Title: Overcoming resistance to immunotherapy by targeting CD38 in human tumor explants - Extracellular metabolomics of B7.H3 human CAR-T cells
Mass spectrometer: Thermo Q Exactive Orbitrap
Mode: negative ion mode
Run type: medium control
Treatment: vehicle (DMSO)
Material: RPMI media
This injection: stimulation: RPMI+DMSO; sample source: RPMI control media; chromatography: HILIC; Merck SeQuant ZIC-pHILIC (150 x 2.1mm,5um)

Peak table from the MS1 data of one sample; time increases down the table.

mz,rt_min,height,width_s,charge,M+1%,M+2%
377.053,10.03,4.8e5,33,-,-,-
411.058,10.03,4.6e5,12,-,-,-
169.986,10.03,4.4e5,10,-,-,-
202.035,10.03,4.1e5,12,-,-,-
303.023,10.03,3.7e5,8,-,-,-
243.062,10.03,3.5e5,14,-,-,-
292.060,10.03,3.4e5,9,-,-,-
236.004,10.03,3.0e5,9,-,-,-
278.051,10.03,2.9e5,14,-,-,-
172.010,10.05,5.7e5,12,-,-,-
433.079,10.05,5.4e5,22,-,-,-
261.072,10.05,4.4e5,12,-,-,-
276.036,10.05,4.1e5,9,-,-,-
442.069,10.05,4.0e5,7,-,-,-
335.062,10.05,3.7e5,17,-,-,-
330.066,10.05,3.2e5,9,-,-,-
214.035,10.05,2.9e5,12,-,-,-
114.019,10.07,2.3e6,10,-,-,-
175.047,10.07,1.6e6,9,-,-,-
309.031,10.07,4.0e5,8,-,-,-
477.069,10.07,3.3e5,12,-,-,-
224.023,10.09,9.0e5,9,-,-,-
199.024,10.09,4.5e5,21,-,-,-
346.039,10.09,3.7e5,12,-,-,-
193.062,10.09,3.2e5,12,-,-,-
89.035,10.09,2.9e5,10,-,-,-
213.001,10.09,2.7e5,9,-,-,-
319.031,10.09,2.7e5,18,-,-,-
160.025,10.11,2.2e6,38,-,-,-
363.073,10.11,1.5e6,18,-,-,-
395.064,10.11,1.1e6,17,1,12,-
246.061,10.11,6.5e5,23,-,-,-
259.057,10.11,4.4e5,12,-,-,-
102.019,10.11,3.9e5,31,-,-,-
333.074,10.11,3.3e5,8,-,-,-
474.096,10.11,3.0e5,5,-,-,-
181.014,10.11,2.7e5,18,-,-,-
272.041,10.11,2.7e5,24,-,-,-
319.076,10.12,2.1e6,10,1,12,6
171.006,10.12,1.1e6,9,-,-,-
212.020,10.12,5.1e5,12,-,-,-
336.074,10.12,4.7e5,9,-,-,-
306.063,10.12,3.7e5,9,-,-,-
351.074,10.12,3.5e5,16,-,-,-
275.136,10.12,3.1e5,12,-,-,-
461.074,10.12,2.9e5,37,-,-,-
336.110,10.14,2.1e6,9,-,-,-
346.007,10.14,1.2e6,17,1,13,-
229.011,10.14,6.6e5,10,-,-,-
251.052,10.14,4.2e5,12,-,-,-
264.072,10.14,3.5e5,38,-,-,-
394.067,10.14,3.2e5,12,-,-,-
221.030,10.14,2.6e5,22,-,-,-
317.062,10.16,4.7e5,12,-,-,-
164.048,10.16,3.2e5,12,-,-,-
381.030,10.16,3.0e5,25,-,-,-
291.035,10.16,3.0e5,45,-,-,-
172.958,10.18,2.6e6,68,-,-,-
164.063,10.18,5.0e5,17,-,-,-
329.120,10.18,3.8e5,13,-,-,-
122.025,10.20,2.6e6,10,1,6,-
308.098,10.20,1.1e6,12,1,13,-
256.046,10.20,1.1e6,12,1,10,-
164.062,10.20,3.9e5,17,-,-,-
285.095,10.20,3.9e5,12,-,-,-
345.011,10.20,3.4e5,14,-,-,-
76.970,10.22,2.0e6,97,-,-,-
96.977,10.22,1.1e6,75,-,-,-
248.023,10.22,4.5e5,13,-,-,-
338.022,10.22,3.9e5,10,-,-,-
243.014,10.22,3.7e5,13,-,-,-
173.957,10.22,2.9e5,38,-,-,-
166.998,10.22,2.7e5,13,-,-,-
351.102,10.24,2.3e6,12,1,12,-
127.999,10.24,1.0e6,42,-,-,-
154.947,10.24,8.2e5,70,-,-,-
279.083,10.24,4.6e5,12,-,-,-
193.035,10.24,3.6e5,13,-,-,-
337.041,10.26,1.2e6,21,1,14,-
267.033,10.26,5.9e5,18,-,-,-
277.943,10.26,4.0e5,18,-,-,-
371.047,10.26,3.9e5,14,-,-,-
204.036,10.26,3.5e5,15,-,-,-
221.066,10.26,2.7e5,22,-,-,-
268.030,10.28,2.6e6,17,-,-,-
186.038,10.28,2.3e6,15,1,11,-
130.087,10.28,2.2e6,16,-,-,-
218.030,10.28,1.8e6,40,-,-,-
118.022,10.28,1.7e6,5,-,-,-
208.028,10.28,1.2e6,16,-,-,-
190.053,10.28,5.2e5,17,-,-,-
364.985,10.28,4.1e5,15,-,-,-
302.051,10.28,3.8e5,35,-,-,-
506.172,10.28,3.3e5,13,-,-,-
373.084,10.28,3.1e5,10,-,-,-
533.135,10.28,2.9e5,13,-,-,-
367.076,10.28,2.7e5,20,-,-,-
580.258,10.32,6.6e5,74,-,-,-
378.065,10.32,6.2e5,12,-,-,-
316.065,10.32,5.5e5,9,-,-,-
73.029,10.34,2.3e6,9,-,-,-
382.080,10.34,1.6e6,12,1,14,-
219.051,10.34,9.8e5,10,-,-,-
291.083,10.34,4.5e5,22,-,-,-
341.109,10.34,3.9e5,21,-,-,-
381.083,10.34,3.8e5,12,-,-,-
355.052,10.34,3.7e5,23,-,-,-
396.076,10.34,3.4e5,9,-,-,-
108.045,10.36,6.3e5,53,-,-,-
339.057,10.36,4.5e5,12,-,-,-
389.985,10.36,4.0e5,25,-,-,-
196.025,10.36,3.2e5,15,-,-,-
296.038,10.37,1.1e6,18,-,-,-
347.042,10.37,8.6e5,15,1,13,-
340.125,10.37,4.0e5,9,-,-,-
274.002,10.37,3.8e5,14,-,-,-
130.022,10.39,2.4e6,9,-,-,-
363.037,10.39,8.2e5,22,-,-,-
412.050,10.39,2.7e5,7,-,-,-
258.038,10.41,3.0e5,12,-,-,-
95.980,10.43,1.6e6,44,-,-,-
365.053,10.43,7.1e5,22,-,-,-
191.010,10.43,6.6e5,14,-,-,-
361.039,10.43,4.9e5,16,-,-,-
129.014,10.43,3.7e5,10,-,-,-
251.017,10.43,2.9e5,14,-,-,-
96.985,10.43,2.8e5,85,-,-,-
362.041,10.43,2.8e5,20,-,-,-
423.039,10.45,1.4e6,14,-,-,-
217.016,10.45,1.3e6,17,-,-,-
487.020,10.45,1.2e6,15,1,20,-
405.029,10.45,9.1e5,15,-,-,-
336.104,10.45,8.4e5,22,-,-,-
147.023,10.45,4.8e5,10,-,-,-
250.986,10.45,4.0e5,18,-,-,-
486.024,10.45,3.7e5,14,-,-,-
468.959,10.45,3.5e5,15,-,-,-
157.014,10.45,3.5e5,12,-,-,-
216.019,10.45,2.7e5,17,-,-,-
115.076,10.45,2.6e5,71,-,-,-
313.004,10.47,7.8e5,18,-,-,-
377.017,10.47,5.4e5,10,-,-,-
116.983,10.47,3.6e5,14,-,-,-
146.975,10.47,3.5e5,17,-,-,-
113.005,10.47,3.1e5,20,-,-,-
319.047,10.47,2.9e5,21,-,-,-
173.026,10.47,2.7e5,20,-,-,-
152.980,10.49,1.7e6,16,-,-,-
130.998,10.49,8.3e5,22,-,-,-
441.050,10.49,7.3e5,14,-,-,-
281.027,10.49,6.1e5,10,-,-,-
147.036,10.49,5.8e5,20,-,-,-
454.088,10.51,2.4e6,10,-,-,-
294.993,10.51,2.1e6,18,1,10,-
343.028,10.51,7.7e5,14,1,14,-
505.030,10.51,7.2e5,12,-,-,-
381.048,10.51,5.8e5,21,-,-,-
293.997,10.51,5.6e5,17,-,-,-
520.990,10.51,4.5e5,9,-,-,-
559.059,10.51,3.4e5,10,-,-,-
425.003,10.53,2.1e6,12,-,-,-
245.030,10.53,1.3e6,15,-,-,-
443.013,10.53,1.1e6,14,1,22,-
96.977,10.53,9.0e5,9,-,-,-
502.979,10.53,7.2e5,10,-,-,-
213.001,10.53,4.7e5,15,-,-,-
251.003,10.53,3.3e5,23,-,-,-
431.043,10.55,8.0e5,7,-,-,-
385.051,10.55,6.2e5,20,-,-,-
74.007,10.55,4.4e5,5,-,-,-
208.046,10.55,3.9e5,15,-,-,-
294.083,10.55,3.5e5,12,-,-,-
387.053,10.57,8.0e5,8,-,-,-
191.010,10.57,6.7e5,13,-,-,-
239.006,10.57,6.6e5,8,-,-,-
228.051,10.57,6.1e5,10,-,-,-
147.024,10.57,5.3e5,16,-,-,-
471.036,10.57,4.8e5,8,-,-,-
391.012,10.57,4.5e5,8,-,-,-
129.014,10.57,4.4e5,16,-,-,-
369.043,10.57,3.6e5,7,-,-,-
233.077,10.57,2.7e5,7,-,-,-
83.014,10.59,2.5e6,23,1,6,-
453.025,10.59,1.3e6,8,1,15,-
501.023,10.59,1.2e6,6,-,-,-
276.972,10.59,5.2e5,8,-,-,-
278.996,10.59,3.8e5,8,-,-,-
243.008,10.59,3.7e5,8,-,-,-
100.012,10.59,3.4e5,17,-,-,-
479.039,10.59,3.3e5,5,-,-,-
439.029,10.59,3.3e5,6,-,-,-
426.005,10.59,3.2e5,14,-,-,-
153.980,10.59,3.0e5,6,-,-,-
131.994,10.59,3.0e5,14,-,-,-
361.022,10.59,3.0e5,12,-,-,-
440.997,10.59,2.8e5,7,-,-,-
446.074,10.59,2.8e5,9,-,-,-
78.959,10.61,9.8e5,6,-,-,-
117.997,10.61,5.9e5,9,-,-,-
129.023,10.61,3.5e5,27,-,-,-
